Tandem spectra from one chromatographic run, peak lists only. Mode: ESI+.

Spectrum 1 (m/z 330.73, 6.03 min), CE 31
```
  297.00	37
  298.02	442
  298.81	999
  315.50	43
  316.59	111
```

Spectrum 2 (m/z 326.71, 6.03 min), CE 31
```
  294.75	999
  312.01	21
  312.62	81
```

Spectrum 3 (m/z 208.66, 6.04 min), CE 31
```
  99.17	86
  138.26	76
  139.10	248
  162.07	75
  163.00	209
  164.10	230
  165.01	292
  167.16	331
  175.98	314
  176.96	969
  179.01	999
  180.00	74
  181.13	183
  190.07	159
  191.05	447
  194.20	84
  194.97	205
  209.04	77
```

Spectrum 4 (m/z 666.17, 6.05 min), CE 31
```
  288.97	245
  417.78	252
  484.93	334
  512.36	281
  553.18	295
  604.93	357
  609.35	703
  610.01	259
  619.01	292
  620.33	580
  621.29	344
  622.74	461
  630.41	280
  633.75	973
  634.84	640
  638.12	348
  647.13	659
  648.50	999
```

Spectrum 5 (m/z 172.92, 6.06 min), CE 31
```
  141.03	999
```

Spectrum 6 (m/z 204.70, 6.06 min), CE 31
```
  126.20	21
  148.23	23
  149.15	36
  158.15	71
  158.99	148
  160.12	121
  160.96	999
  162.09	29
  163.01	22
  169.29	40
  170.06	50
  171.91	92
  173.06	57
  177.06	76
  179.05	230
  186.06	158
  187.07	252
  187.97	21
```

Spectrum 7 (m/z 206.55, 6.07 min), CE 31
```
  135.10	21
  147.11	20
  151.07	25
  159.85	29
  160.98	104
  162.05	49
  163.08	93
  173.92	999
  175.01	161
  177.01	67
  178.07	27
  179.04	77
  188.10	63
  189.09	135
  191.18	87
  191.99	81
```

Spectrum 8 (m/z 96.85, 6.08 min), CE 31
```
  55.33	512
  67.06	78
  69.15	999
  79.12	917
```

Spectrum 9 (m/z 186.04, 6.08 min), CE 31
```
  110.07	709
  111.18	83
  123.10	295
  125.04	59
  126.19	129
  139.08	139
  140.17	111
  140.95	117
  142.04	110
  143.09	98
  149.22	119
  151.16	117
  153.10	305
  154.05	300
  157.10	105
  167.06	788
  168.24	503
  169.12	999
```

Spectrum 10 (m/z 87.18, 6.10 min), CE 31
```
  55.09	999
  57.12	97
  69.15	532
  87.10	25
```

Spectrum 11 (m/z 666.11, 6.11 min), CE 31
```
  325.55	353
  522.37	478
  579.79	352
  605.23	384
  609.35	525
  610.46	322
  619.16	460
  620.01	528
  621.95	317
  624.24	335
  632.71	566
  634.52	399
  635.75	375
  639.89	418
  646.79	999
  647.90	966
  649.11	624
  650.68	600
```

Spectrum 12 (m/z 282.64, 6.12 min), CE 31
```
  152.99	370
  177.16	117
  222.99	213
  227.03	101
  236.14	241
  237.03	435
  239.05	243
  247.16	161
  249.87	595
  251.00	904
  252.94	121
  255.05	107
  264.09	219
  265.11	999
  265.97	130
  267.00	104
  267.85	101
  268.78	103
```

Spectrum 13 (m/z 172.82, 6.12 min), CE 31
```
  140.96	999
```

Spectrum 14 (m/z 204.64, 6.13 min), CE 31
```
  158.14	53
  159.11	144
  160.07	111
  160.99	999
  169.03	48
  170.06	63
  171.94	141
  173.16	36
  176.05	30
  177.10	66
  178.94	220
  186.11	216
  187.08	346
  188.04	27
```

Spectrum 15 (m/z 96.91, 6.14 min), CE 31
```
  55.11	851
  69.04	999
  79.19	486
  97.12	598
```

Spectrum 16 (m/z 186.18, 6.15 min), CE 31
```
  110.07	277
  111.10	42
  123.11	200
  126.19	58
  139.04	73
  140.11	35
  141.06	55
  141.98	28
  143.03	47
  149.20	28
  151.11	90
  153.04	131
  154.10	95
  155.10	29
  157.10	56
  159.03	21
  167.07	294
  168.86	999
```

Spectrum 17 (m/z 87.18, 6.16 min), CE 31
```
  55.10	999
  57.10	85
  69.07	548
  87.17	20
```

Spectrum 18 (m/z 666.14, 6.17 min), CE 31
```
  437.26	353
  478.09	248
  519.37	289
  553.29	406
  584.30	222
  589.67	223
  607.22	313
  608.47	477
  609.40	865
  619.58	286
  632.65	857
  633.41	722
  634.52	645
  635.91	304
  646.84	999
  647.81	622
  649.04	242
  650.23	238
```

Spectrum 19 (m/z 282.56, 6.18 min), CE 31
```
  153.04	463
  177.05	134
  223.02	295
  224.96	140
  236.15	286
  237.00	469
  238.10	156
  239.03	323
  247.10	157
  249.92	638
  251.04	964
  251.98	129
  252.94	179
  255.05	191
  264.40	290
  265.12	999
  266.12	152
  267.07	223
```

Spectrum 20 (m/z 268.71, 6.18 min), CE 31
```
  191.12	94
  208.92	201
  211.11	125
  222.02	436
  223.05	999
  223.95	250
  224.95	832
  225.98	150
  235.93	698
  237.10	710
  238.00	190
  239.04	229
  239.98	154
  241.04	237
  250.11	404
  251.09	685
  252.38	147
  253.87	179
```

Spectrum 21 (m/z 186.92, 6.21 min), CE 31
```
  111.10	75
  123.15	73
  126.32	84
  127.16	128
  129.19	70
  140.34	81
  141.05	149
  142.05	115
  143.06	222
  144.06	72
  154.30	146
  155.10	999
  158.17	58
  159.07	140
  168.09	222
  169.03	786
  170.01	189
  172.90	57
```

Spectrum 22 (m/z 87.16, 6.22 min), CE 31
```
  55.09	999
  57.07	98
  59.15	20
  69.11	554
  87.18	20
```

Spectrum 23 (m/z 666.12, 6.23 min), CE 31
```
  325.35	233
  485.36	320
  603.20	382
  604.60	295
  609.19	262
  621.43	290
  633.55	999
  634.57	864
  635.31	266
  636.99	226
  639.48	220
  646.70	335
  647.62	695
  648.42	215
  649.27	354
  650.01	243
  650.63	351
  651.46	346
```

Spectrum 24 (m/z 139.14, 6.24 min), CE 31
```
  107.06	671
  121.05	999
  125.02	109
  139.01	132
```

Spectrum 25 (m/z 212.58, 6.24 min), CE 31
```
  121.15	62
  146.94	54
  149.04	60
  166.03	241
  167.05	155
  168.10	181
  169.02	413
  171.11	52
  177.28	67
  180.12	230
  181.00	444
  182.01	103
  183.05	129
  184.28	77
  184.98	235
  194.20	192
  195.04	999
  198.93	114
```

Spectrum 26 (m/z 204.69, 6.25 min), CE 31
```
  149.15	43
  154.13	54
  158.13	82
  159.03	168
  160.20	200
  161.07	999
  169.23	52
  170.15	65
  171.94	211
  173.07	280
  174.95	43
  176.05	67
  177.04	78
  179.05	183
  185.51	42
  186.17	571
  187.09	546
  191.00	67
```

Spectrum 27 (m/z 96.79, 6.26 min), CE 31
```
  55.11	836
  68.04	37
  69.09	994
  79.20	999
```

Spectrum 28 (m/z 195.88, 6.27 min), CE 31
```
  164.05	999
```

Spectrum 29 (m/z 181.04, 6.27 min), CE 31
```
  132.06	23
  133.15	362
  134.14	583
  135.13	140
  148.09	29
  149.00	999
  152.08	34
  162.09	47
  163.10	55
```

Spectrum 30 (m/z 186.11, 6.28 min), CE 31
```
  110.07	999
  111.17	85
  123.21	71
  126.07	210
  139.10	178
  140.11	176
  141.04	137
  143.07	122
  149.15	62
  153.16	127
  153.99	394
  155.00	69
  157.04	198
  158.09	108
  167.05	957
  168.12	456
  169.02	617
  169.99	99
```

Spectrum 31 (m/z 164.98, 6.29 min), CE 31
```
  118.01	152
  119.02	20
  131.99	661
  132.99	999
  133.96	400
  134.97	27
  149.95	38
```

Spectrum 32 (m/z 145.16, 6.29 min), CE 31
```
  85.11	292
  98.18	21
  99.08	235
  101.07	23
  103.17	20
  126.99	999
```

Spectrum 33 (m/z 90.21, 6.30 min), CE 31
```
  57.90	44
  59.53	45
  61.29	257
  62.13	388
  72.17	999
  73.16	55
  90.34	21
```

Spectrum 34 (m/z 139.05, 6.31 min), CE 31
```
  83.11	22
  93.17	20
  95.20	21
  107.07	523
  121.08	999
  125.11	105
  139.04	107
```

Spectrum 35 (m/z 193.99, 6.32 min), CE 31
```
  121.15	59
  135.14	69
  137.07	52
  147.07	362
  148.11	97
  149.07	999
  150.05	63
  151.09	144
  152.11	71
  161.02	198
  161.95	912
  163.06	87
  164.98	405
  166.13	145
  175.06	320
  176.09	153
  177.10	104
  179.11	59
```

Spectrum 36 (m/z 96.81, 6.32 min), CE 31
```
  55.03	248
  55.71	57
  64.08	34
  67.02	29
  67.99	106
  69.20	999
  70.29	37
  79.09	906
```

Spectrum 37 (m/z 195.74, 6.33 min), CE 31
```
  163.98	999
```

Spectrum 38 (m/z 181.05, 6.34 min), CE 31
```
  105.07	70
  133.11	485
  134.14	882
  135.08	220
  148.04	40
  148.98	999
  152.03	76
  153.10	29
  160.99	26
  162.04	71
  163.04	93
```

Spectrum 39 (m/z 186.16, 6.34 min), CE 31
```
  110.07	280
  111.20	32
  123.15	43
  126.11	67
  139.15	59
  140.14	60
  141.08	62
  142.98	85
  153.89	999
  155.06	49
  157.10	87
  158.09	50
  159.09	36
  167.08	313
  168.10	136
  168.99	293
  169.99	93
  171.78	45
```

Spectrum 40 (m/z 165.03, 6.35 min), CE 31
```
  118.02	139
  131.99	589
  133.02	999
  133.97	329
  135.02	21
  149.94	31
```

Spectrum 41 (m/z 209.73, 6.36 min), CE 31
```
  124.16	26
  139.17	166
  150.18	22
  163.01	121
  164.04	117
  165.01	44
  166.09	38
  167.08	178
  168.05	23
  177.12	155
  177.95	999
  179.09	39
  179.95	107
  181.17	55
  182.00	77
  190.99	127
  192.05	129
  195.19	25
```

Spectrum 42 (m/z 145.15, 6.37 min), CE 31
```
  85.11	146
  98.18	20
  99.09	254
  127.03	999
```

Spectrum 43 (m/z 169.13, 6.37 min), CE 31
```
  107.20	84
  109.17	35
  123.15	155
  133.13	24
  136.92	764
  140.10	37
  141.11	273
  150.26	227
  151.11	999
  152.17	42
  154.89	23
```

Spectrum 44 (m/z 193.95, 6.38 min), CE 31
```
  135.10	32
  146.97	294
  148.15	67
  149.00	718
  150.03	75
  151.13	50
  152.17	33
  161.89	999
  163.06	29
  164.15	21
  164.98	162
  166.12	73
  175.02	189
  176.10	79
  178.93	27
  179.87	56
```

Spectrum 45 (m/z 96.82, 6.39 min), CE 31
```
  55.17	255
  67.18	62
  69.09	705
  79.11	999
  97.00	92
```

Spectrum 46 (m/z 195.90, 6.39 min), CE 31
```
  164.09	999
```

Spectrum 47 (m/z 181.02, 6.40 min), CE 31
```
  132.23	22
  133.16	370
  134.15	626
  135.08	169
  148.96	999
  152.08	67
  153.07	23
  162.00	44
  163.08	85
```

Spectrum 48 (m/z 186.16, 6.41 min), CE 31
```
  110.09	720
  111.12	92
  123.12	97
  126.12	210
  139.11	197
  140.18	195
  141.03	182
  143.08	228
  153.21	118
  154.06	357
  154.96	95
  156.24	86
  157.15	257
  159.18	113
  167.07	999
  168.12	426
  169.06	657
  170.12	401
```

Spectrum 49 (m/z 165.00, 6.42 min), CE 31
```
  118.00	82
  132.02	349
  133.00	999
  133.97	194
  149.94	22
```

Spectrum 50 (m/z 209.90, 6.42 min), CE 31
```
  139.13	59
  163.05	61
  164.02	70
  167.12	64
  177.90	999
  179.92	30
  182.06	28
  191.04	47
  192.08	31
```

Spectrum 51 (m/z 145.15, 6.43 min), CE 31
```
  85.12	136
  98.31	29
  99.08	280
  101.02	27
  102.04	26
  127.00	999
```

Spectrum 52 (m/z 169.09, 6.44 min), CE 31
```
  107.12	86
  109.07	37
  123.21	160
  125.04	23
  136.32	51
  136.98	484
  140.15	42
  141.22	240
  150.29	202
  151.12	999
  152.06	41
  154.94	21
```

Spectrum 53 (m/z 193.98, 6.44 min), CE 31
```
  146.97	200
  148.22	63
  149.01	479
  150.00	40
  151.05	27
  161.92	999
  164.30	36
  165.04	105
  166.11	43
  175.01	103
  176.09	68
  179.99	37
```

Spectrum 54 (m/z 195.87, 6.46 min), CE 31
```
  163.97	999
```

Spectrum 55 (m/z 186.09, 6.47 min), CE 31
```
  110.10	666
  111.07	73
  123.08	171
  126.15	123
  138.28	81
  139.13	204
  140.08	150
  141.09	199
  143.06	250
  152.98	92
  154.00	205
  155.03	81
  157.06	268
  158.08	81
  167.09	999
  168.21	423
  169.02	743
  170.06	404
```

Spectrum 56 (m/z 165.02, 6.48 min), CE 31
```
  118.00	67
  132.01	300
  133.00	999
  133.97	163
```

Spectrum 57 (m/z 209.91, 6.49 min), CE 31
```
  139.08	40
  163.00	50
  163.98	64
  167.06	33
  177.90	999
  182.06	22
  191.09	29
  192.04	22
```

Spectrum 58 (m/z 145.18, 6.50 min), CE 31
```
  85.13	117
  98.00	21
  99.08	298
  101.04	26
  101.99	24
  127.05	999
```

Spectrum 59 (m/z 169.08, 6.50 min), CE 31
```
  107.08	64
  109.13	44
  122.31	21
  123.17	144
  136.06	26
  136.98	359
  140.12	34
  141.12	237
  150.33	180
  151.09	999
  152.15	34
```

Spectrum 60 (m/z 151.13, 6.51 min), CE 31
```
  93.11	78
  107.12	999
  109.17	190
  121.12	29
  122.08	83
  123.09	360
  131.09	37
  132.10	169
  133.03	416
  134.14	22
```

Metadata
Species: Rattus norvegicus
Instrument: Thermo Q Exactive Orbitrap
Study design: Study of cerebral metabolite pools in rat brain after acute cocaine injection and after withdrawal following repeated cocaine, compared with controls.
This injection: material: brain tissue; method: positive mode, reversed phase C18-PFP; chromatography: Reversed phase; ACE Excel 2 C18-PFP (100 x 2.1mm, 2um)
Data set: Cocaine administration and withdrawal
